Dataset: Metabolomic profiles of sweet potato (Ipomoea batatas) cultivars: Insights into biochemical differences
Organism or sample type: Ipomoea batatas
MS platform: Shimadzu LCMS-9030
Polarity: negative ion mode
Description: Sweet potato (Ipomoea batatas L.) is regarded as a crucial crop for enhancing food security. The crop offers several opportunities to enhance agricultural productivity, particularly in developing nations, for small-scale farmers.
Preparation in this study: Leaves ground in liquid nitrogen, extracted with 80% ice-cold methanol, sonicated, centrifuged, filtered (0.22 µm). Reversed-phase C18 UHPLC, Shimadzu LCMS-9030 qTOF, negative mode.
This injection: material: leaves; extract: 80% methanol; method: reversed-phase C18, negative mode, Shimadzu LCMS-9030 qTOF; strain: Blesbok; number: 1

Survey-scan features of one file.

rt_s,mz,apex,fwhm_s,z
513,424.378,1.3e3,2,-
514,470.198,1.6e3,8,-
514,255.174,1.4e3,4,-
515,431.196,1.9e3,9,-
515,423.362,1.4e3,6,-
515,412.193,2.2e3,11,-
515,651.461,1.9e3,4,1
515,402.164,2.0e3,5,-
515,130.944,1.7e3,126,-
515,449.518,1.3e3,1,-
516,650.460,3.0e3,5,-
516,413.196,9.2e2,12,-
516,248.961,1.4e3,8,-
516,404.162,9.3e2,7,-
516,452.277,1.5e3,12,-
516,385.193,1.2e3,5,-
516,449.907,1.1e3,1,-
516,586.247,9.5e2,9,-
516,450.114,1.1e3,1,-
517,449.928,1.3e3,2,-
517,507.227,1.7e3,13,-
517,921.525,1.3e3,7,1
517,457.333,1.0e3,5,-
518,449.476,1.8e3,1,-
518,549.194,2.8e3,10,1
518,603.203,1.2e3,8,1
518,449.900,1.1e3,2,-
518,449.790,9.4e2,2,-
518,653.231,1.2e3,14,-
518,895.511,1.1e3,6,-
518,585.244,2.9e3,12,-
518,281.249,1.9e3,12,-
519,569.227,1.2e3,11,-
519,816.504,3.2e3,32,-
519,449.540,1.2e3,1,-
519,449.581,1.0e3,2,-
520,449.926,9.4e2,1,-
521,450.559,9.2e2,2,-
521,449.396,2.9e3,18,-
521,509.290,2.4e3,8,-
521,449.521,1.1e3,1,-
521,709.481,2.0e3,67,-
521,450.421,1.0e3,2,-
522,708.471,2.2e3,78,-
522,281.184,3.5e3,7,-
522,450.402,2.4e3,3,-
523,817.508,1.7e3,31,1
523,547.245,1.2e3,11,-
523,449.790,9.2e2,1,-
523,132.923,9.9e2,22,-
524,962.397,2.6e3,10,-
524,964.396,3.3e3,10,1
524,450.384,1.1e3,3,-
525,463.284,3.7e3,9,-
525,710.486,1.1e3,15,-
525,764.529,1.0e3,13,-
525,966.394,2.8e3,10,-
526,960.400,1.4e3,10,-
526,281.190,1.4e3,2,-
527,968.391,1.3e3,10,-
527,998.374,1.5e3,10,-
527,515.355,1.6e3,8,1
527,464.287,1.0e3,9,-
528,395.227,1.0e3,5,-
529,480.311,2.1e3,8,-
530,450.400,1.0e3,2,-
530,605.408,1.2e3,5,-
530,450.370,1.0e3,2,-
531,844.535,9.2e2,29,-
532,281.187,1.0e3,3,-
532,411.291,1.1e3,6,1
532,822.547,1.4e3,8,-
533,821.545,2.4e3,11,-
537,843.532,1.6e3,16,-
539,736.494,1.8e3,28,1
540,516.282,1.2e3,12,-
540,709.338,2.0e3,12,-
541,467.294,9.2e2,5,-
541,515.279,3.6e3,17,-
541,531.244,1.4e3,5,1
542,710.341,9.6e2,7,-
546,461.328,9.9e2,5,-
555,536.389,1.8e3,100,-
559,611.393,1.6e3,7,-
560,609.395,3.5e3,8,-
560,610.398,1.6e3,6,-
562,661.277,3.5e3,85,-
564,961.613,2.2e3,10,1
565,423.310,1.1e3,7,-
566,714.517,9.6e2,60,-
571,710.522,1.0e3,6,-
571,842.475,1.0e3,7,-
571,756.529,2.6e3,6,1
572,746.500,1.2e3,6,-
573,713.514,1.7e3,79,-
573,597.394,1.8e3,6,-
584,451.284,2.9e3,10,1
588,832.509,2.4e3,25,-
591,662.281,1.2e3,57,-
592,633.440,1.3e3,6,1
594,112.985,1.3e3,32,-
595,833.519,3.1e3,59,-
595,433.237,9.4e2,40,-
596,684.471,3.5e3,61,-
597,786.612,9.2e2,7,-
597,832.618,1.4e3,12,1
598,687.492,9.1e2,13,-
600,439.323,1.7e3,5,-
600,623.445,1.5e3,8,-
601,612.413,2.8e3,9,-
601,478.303,1.5e3,10,-
601,797.544,1.5e3,12,-
601,452.287,9.1e2,11,-
602,822.589,1.2e3,14,-
604,613.408,3.0e3,9,-
604,918.564,9.5e2,14,-
605,614.411,1.1e3,10,-
606,549.402,1.6e3,80,-
607,981.777,1.4e3,1,-
609,982.782,1.6e3,2,-
609,981.796,9.5e2,2,-
610,974.555,1.8e3,7,-
612,587.331,2.1e3,9,-
612,621.307,1.5e3,6,1
613,623.305,9.3e2,8,-
614,712.502,1.2e3,29,-
615,834.524,1.5e3,38,-
615,946.596,1.1e3,14,-
616,446.377,1.2e3,6,-
618,850.620,1.4e3,16,1
619,860.649,2.2e3,17,1
620,810.517,2.9e3,14,-
620,808.537,2.5e3,12,-
620,752.519,1.3e3,10,-
620,814.643,1.5e3,13,-
620,813.467,1.1e3,14,-
621,809.533,1.8e3,20,-
621,811.520,1.4e3,14,-
621,775.535,2.4e3,12,-
621,830.475,2.1e3,14,-
621,842.497,1.5e3,11,-
621,816.503,1.1e3,13,-
622,759.690,1.4e3,2,-
622,776.538,1.3e3,12,-
623,840.505,1.2e3,14,-
623,714.544,3.4e3,14,-
624,758.710,2.6e3,1,1
625,812.464,2.0e3,14,-
627,686.486,2.2e3,84,-
627,748.665,1.1e3,7,-
627,839.501,1.8e3,28,-
627,433.346,1.2e3,15,-
628,712.688,1.1e3,5,-
628,759.692,1.1e3,2,-
631,712.500,1.0e3,2,-
631,758.690,1.3e3,1,-
633,662.486,1.2e3,39,-
635,809.508,1.1e3,2,-
636,714.519,1.1e3,3,-
636,820.533,1.1e3,11,-
637,819.529,2.1e3,8,-
639,713.513,1.3e3,1,-
639,687.492,1.1e3,58,-
639,714.519,9.3e2,4,-
641,713.525,2.2e3,2,-
643,712.501,1.5e3,31,-
644,713.513,1.6e3,26,-
646,789.517,1.3e3,8,-
646,661.483,2.8e3,55,-
647,987.628,2.7e3,13,-
648,311.202,1.5e3,22,-
648,988.632,1.8e3,12,-
649,441.338,1.3e3,8,-
653,711.498,3.2e3,46,-
655,383.354,2.7e3,8,1
656,785.561,9.0e2,6,-
657,784.560,1.5e3,10,-
659,819.529,1.4e3,7,1
661,710.486,2.0e3,24,-
662,984.601,1.2e3,7,-
663,760.560,2.0e3,9,1
664,983.597,1.8e3,8,-
664,742.549,1.5e3,8,-
667,442.341,1.1e3,7,-
667,441.338,2.9e3,7,-
674,134.894,1.4e3,12,-
685,174.956,2.2e3,16,-
688,172.830,1.2e3,9,-
688,170.833,1.5e3,11,-
690,168.836,9.6e2,10,-
693,162.839,1.8e3,7,-
694,160.842,1.5e3,9,-
697,170.871,9.6e2,17,-
698,320.886,1.7e3,22,-
698,328.829,1.1e3,4,-
698,326.904,9.0e2,16,-
700,342.818,1.3e3,2,-
700,221.947,1.2e3,20,-
701,338.872,1.6e3,4,-
701,472.834,1.1e3,24,-
